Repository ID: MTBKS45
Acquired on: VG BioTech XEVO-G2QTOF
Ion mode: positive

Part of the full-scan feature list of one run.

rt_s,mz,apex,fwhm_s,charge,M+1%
667,679.436,4.2e2,2,-,-
667,547.354,4.0e2,1,-,-
667,659.527,3.7e2,1,1,57
667,635.420,4.2e2,2,-,-
667,352.322,3.5e2,1,-,-
667,487.352,3.4e2,1,-,-
667,502.371,3.1e2,1,-,-
667,615.487,6.2e2,2,-,-
667,659.507,5.6e2,0,-,-
667,487.367,5.3e2,1,1,47
667,271.188,3.9e2,1,-,-
667,444.342,3.1e2,1,-,-
667,680.442,2.7e2,1,-,-
667,547.362,5.0e2,2,-,-
668,195.122,3.5e2,2,-,-
668,422.384,3.2e2,3,-,-
668,509.409,3.2e2,1,-,-
668,465.381,5.0e2,1,-,-
668,703.529,3.1e2,1,1,50
668,459.301,4.9e2,1,-,-
668,575.413,3.9e2,2,-,-
668,103.955,3.5e2,3,-,-
668,391.281,3.6e2,1,-,-
668,503.324,3.5e2,1,-,-
668,531.386,4.8e2,6,-,-
668,352.322,3.9e2,0,-,-
668,452.388,3.3e2,1,-,-
668,439.378,5.3e2,2,-,-
668,415.281,4.1e2,2,-,-
668,422.372,3.9e2,1,-,-
668,378.325,4.4e2,1,-,-
669,615.477,4.7e2,1,-,-
669,338.342,3.3e2,4,-,-
669,102.092,3.1e2,1,-,-
669,459.307,6.3e2,1,-,-
669,546.393,2.7e2,0,-,-
669,273.165,4.9e2,1,-,-
669,746.558,4.8e2,1,-,-
669,394.354,5.5e2,1,-,-
669,444.337,5.5e2,2,-,-
669,439.383,4.0e2,1,-,-
669,355.284,3.9e2,7,-,-
669,702.548,3.5e2,1,-,-
669,723.458,3.0e2,1,-,-
669,354.284,5.2e2,3,-,-
669,378.329,4.1e2,2,-,-
670,659.512,4.1e2,2,-,-
670,199.180,3.1e2,2,-,-
670,315.255,2.7e2,1,-,-
670,635.415,4.7e2,2,1,39
670,170.093,4.4e2,1,-,-
670,659.520,4.1e2,1,-,-
670,391.281,3.6e2,1,-,-
670,619.437,3.1e2,1,1,42
670,207.160,3.5e2,1,-,-
670,229.139,2.8e2,1,-,-
670,354.280,2.6e2,1,-,-
671,182.190,5.2e2,7,-,-
671,338.340,3.2e2,2,-,-
671,635.404,5.6e2,1,-,-
671,591.391,5.3e2,1,-,-
671,643.250,3.8e2,0,-,-
671,679.432,3.0e2,0,-,-
671,102.127,2.7e2,1,-,-
671,174.128,5.3e2,3,-,-
671,591.375,4.4e2,1,1,28
671,170.097,4.8e2,1,-,-
671,102.091,2.9e2,1,-,-
671,1243.559,2.7e2,1,-,-
671,570.446,6.1e2,1,-,-
671,232.013,3.0e2,1,-,-
671,421.355,4.4e2,1,-,-
671,279.100,4.4e2,1,-,-
671,1240.520,3.7e2,2,-,-
671,665.255,3.0e2,1,1,46
672,459.306,4.0e2,2,1,40
672,215.126,3.6e2,4,-,-
672,575.417,3.1e2,1,-,-
672,653.252,3.1e2,2,-,-
672,103.957,2.8e2,1,-,-
672,459.314,4.8e2,1,-,-
672,643.258,3.6e2,1,-,-
672,1240.543,3.1e2,2,-,-
672,658.500,4.2e2,1,-,-
672,273.168,6.2e2,5,-,-
672,359.238,2.8e2,1,-,-
672,391.286,2.6e2,1,-,-
672,333.301,3.3e2,1,-,-
672,249.205,3.3e2,2,-,-
672,465.383,3.0e2,1,-,-
673,375.216,2.6e2,1,-,-
673,483.407,3.7e2,4,-,-
673,375.210,3.0e2,1,-,-
673,391.292,3.1e2,1,-,-
673,289.139,2.9e2,1,-,-
673,421.352,2.8e2,1,-,-
673,459.308,5.8e2,1,-,-
673,658.523,4.4e2,1,-,-
673,615.492,2.6e2,1,-,-
673,438.381,5.9e2,2,-,-
673,444.338,3.1e2,3,-,-
673,155.106,3.0e2,2,-,-
674,130.158,3.8e2,3,-,-
674,591.388,5.9e2,4,-,-
674,658.509,3.7e2,2,-,-
675,182.192,5.4e2,2,-,-
675,679.424,3.9e2,2,-,-
675,391.286,3.3e2,3,-,-
675,338.340,3.0e2,3,-,-
675,251.186,2.6e2,3,-,-
675,217.105,2.6e2,2,-,-
675,282.221,3.6e2,2,-,-
675,723.473,3.1e2,4,-,-
675,336.323,3.0e2,2,-,-
675,284.294,4.8e2,1,-,-
675,355.283,4.0e2,1,-,-
675,623.279,3.1e2,1,-,-
675,723.448,3.0e2,1,-,-
675,538.162,3.0e2,1,-,-
675,265.253,3.0e2,0,-,-
675,280.097,2.7e2,2,-,-
676,217.103,3.5e2,2,-,-
676,170.096,4.1e2,5,-,-
676,399.315,4.7e2,1,1,29
676,702.533,3.7e2,1,-,-
676,359.240,3.6e2,2,-,-
676,375.207,2.9e2,2,-,-
676,536.179,2.8e2,1,-,-
676,415.281,5.4e2,5,-,-
676,438.377,3.8e2,2,-,-
676,102.128,3.3e2,3,-,-
676,538.159,5.5e2,1,-,-
676,103.956,4.6e2,1,-,-
676,591.381,4.6e2,2,-,-
676,354.284,3.9e2,4,-,-
677,459.302,5.3e2,1,-,-
677,538.172,3.9e2,2,-,-
677,102.090,3.2e2,1,-,-
677,149.022,4.1e2,1,-,-
677,262.181,2.6e2,3,-,-
677,287.162,3.7e2,2,-,-
677,115.087,3.2e2,2,-,-
677,245.119,2.8e2,1,-,-
677,236.168,3.9e2,1,-,-
677,229.141,5.7e2,5,-,-
677,559.097,4.7e2,2,-,-
677,207.162,2.9e2,2,-,-
677,338.344,2.8e2,1,-,-
677,283.283,2.6e2,1,-,-
677,217.106,5.9e2,3,-,-
677,443.327,3.5e2,1,-,-
677,594.280,3.2e2,1,-,-
678,679.448,3.4e2,1,-,-
678,232.016,3.4e2,4,-,-
678,115.086,3.0e2,2,-,-
678,593.283,2.9e2,1,-,-
678,270.282,5.5e2,2,-,-
678,547.377,3.3e2,3,-,-
678,391.288,3.3e2,1,-,-
678,558.090,5.1e2,1,-,-
678,591.388,6.0e2,2,-,-
678,459.316,3.2e2,1,-,-
678,531.389,3.1e2,1,1,50
678,622.273,2.8e2,1,-,-
678,558.103,3.8e2,1,-,-
678,526.423,2.9e2,1,-,-
678,375.215,5.5e2,1,-,-
678,614.485,4.0e2,3,1,53
678,621.270,3.5e2,1,-,-
678,158.097,3.7e2,1,-,-
678,537.171,3.7e2,1,-,-
678,399.317,3.0e2,1,-,-
679,232.012,3.2e2,1,-,-
679,182.187,3.4e2,2,-,-
679,547.371,5.0e2,1,-,-
679,245.115,5.7e2,2,-,-
679,354.288,3.0e2,1,-,-
679,399.299,2.8e2,1,-,-
679,503.339,6.1e2,1,-,-
679,459.311,5.1e2,3,-,-
679,558.093,2.8e2,1,-,-
679,271.276,3.8e2,1,-,-
679,723.471,3.2e2,1,-,-
679,158.099,2.8e2,1,-,-
680,375.211,4.7e2,1,-,-
680,355.286,4.0e2,1,-,-
680,199.177,2.8e2,1,-,-
680,399.309,6.2e2,2,-,-
680,173.079,3.0e2,1,-,-
680,359.243,2.7e2,1,-,-
680,723.460,3.8e2,5,-,-
680,459.309,3.9e2,1,-,-
680,289.142,2.8e2,3,-,-
680,399.303,4.1e2,2,-,-
680,359.245,2.8e2,1,-,-
680,635.417,4.7e2,4,-,-
680,679.437,4.6e2,3,-,-
680,658.509,3.0e2,3,-,-
681,215.126,6.1e2,7,-,-
681,245.117,4.9e2,1,-,-
